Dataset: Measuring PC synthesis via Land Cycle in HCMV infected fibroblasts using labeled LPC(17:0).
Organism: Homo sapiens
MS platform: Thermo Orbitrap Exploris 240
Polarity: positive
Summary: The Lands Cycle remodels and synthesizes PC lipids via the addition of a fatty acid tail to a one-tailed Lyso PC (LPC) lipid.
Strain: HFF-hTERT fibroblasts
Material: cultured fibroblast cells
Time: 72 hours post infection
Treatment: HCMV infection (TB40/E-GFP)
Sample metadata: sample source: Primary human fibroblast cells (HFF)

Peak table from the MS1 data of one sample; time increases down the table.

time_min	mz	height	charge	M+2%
1.44	424.779	5.4e4	-	-
1.44	281.843	5.0e4	-	-
1.45	778.448	1.3e5	-	-
1.45	515.674	1.0e5	-	-
1.45	548.611	9.9e4	-	-
1.45	770.534	8.8e4	-	-
1.45	768.537	5.7e4	-	-
1.47	782.442	3.5e5	1	75
1.47	780.445	2.6e5	1	-
1.47	633.588	1.4e5	-	-
1.47	804.506	1.0e5	-	-
1.47	666.525	9.7e4	-	-
1.47	575.630	9.3e4	-	-
1.47	488.655	9.2e4	-	-
1.47	600.652	9.2e4	-	-
1.47	867.419	8.8e4	-	-
1.47	1306.067	8.8e4	-	-
1.47	767.576	8.7e4	-	-
1.47	900.355	8.6e4	-	-
1.47	256.821	8.6e4	-	-
1.47	960.311	8.5e4	-	-
1.47	608.567	8.2e4	-	-
1.47	1312.059	7.9e4	-	-
1.47	1337.081	7.3e4	-	-
1.47	492.649	7.2e4	-	-
1.47	803.543	7.2e4	-	-
1.47	689.550	6.8e4	-	-
1.47	749.505	6.8e4	-	-
1.47	722.486	6.6e4	-	-
1.47	718.565	6.6e4	-	-
1.47	981.339	6.6e4	-	-
1.47	792.598	6.2e4	-	-
1.47	695.541	6.1e4	-	-
1.47	662.531	6.0e4	-	-
1.47	832.486	5.8e4	-	-
1.47	374.735	5.8e4	-	-
1.47	1304.070	5.8e4	-	-
1.47	1322.213	5.6e4	-	-
1.47	1360.105	5.3e4	-	-
1.47	819.489	5.3e4	-	-
1.47	1039.298	5.1e4	-	-
1.47	434.691	5.0e4	-	-
1.48	807.463	2.1e5	-	-
1.48	777.486	1.7e5	1	93
1.48	811.458	1.4e5	-	-
1.48	786.436	1.4e5	-	-
1.48	1308.064	1.3e5	-	-
1.48	781.480	1.2e5	-	-
1.48	772.531	1.2e5	-	-
1.48	774.528	1.2e5	-	-
1.48	925.377	1.1e5	-	-
1.48	1310.061	1.1e5	-	-
1.48	631.591	9.5e4	-	-
1.48	956.317	9.5e4	-	-
1.48	836.479	9.5e4	-	-
1.48	898.358	8.7e4	-	-
1.48	813.455	7.8e4	-	-
1.48	927.374	7.8e4	-	-
1.48	1043.292	7.6e4	-	-
1.48	765.579	7.4e4	-	-
1.48	602.649	7.3e4	-	-
1.48	896.361	6.9e4	-	-
1.48	428.700	6.9e4	-	-
1.48	902.352	6.9e4	-	-
1.48	542.693	6.3e4	-	-
1.48	801.547	6.3e4	-	-
1.48	1068.314	6.2e4	-	-
1.48	1330.128	6.2e4	-	-
1.48	1362.102	5.9e4	-	-
1.48	838.403	5.5e4	-	-
1.48	987.330	5.4e4	-	-
1.48	726.480	5.4e4	-	-
1.48	844.394	5.1e4	-	-
1.48	662.604	5.1e4	-	-
1.50	457.716	1.3e5	-	-
1.50	691.547	1.1e5	-	-
1.50	399.757	1.1e5	-	-
1.50	834.482	1.0e5	-	-
1.50	635.585	9.8e4	-	-
1.50	958.314	9.7e4	-	-
1.50	983.336	9.3e4	-	-
1.50	1335.084	9.2e4	-	-
1.50	459.713	9.2e4	-	-
1.50	776.524	9.1e4	-	-
1.50	799.550	8.8e4	-	-
1.50	546.614	8.7e4	-	-
1.50	840.400	8.2e4	-	-
1.50	985.333	8.1e4	-	-
1.50	797.553	7.5e4	-	-
1.50	773.492	7.2e4	-	-
1.50	254.824	7.1e4	-	-
1.50	604.572	7.0e4	-	-
1.50	1332.125	6.9e4	-	-
1.50	401.754	6.8e4	-	-
1.50	794.595	6.5e4	-	-
1.50	519.668	6.4e4	-	-
1.50	842.397	6.4e4	-	-
1.50	484.734	6.3e4	-	-
1.50	788.433	6.1e4	-	-
1.50	566.427	6.0e4	-	-
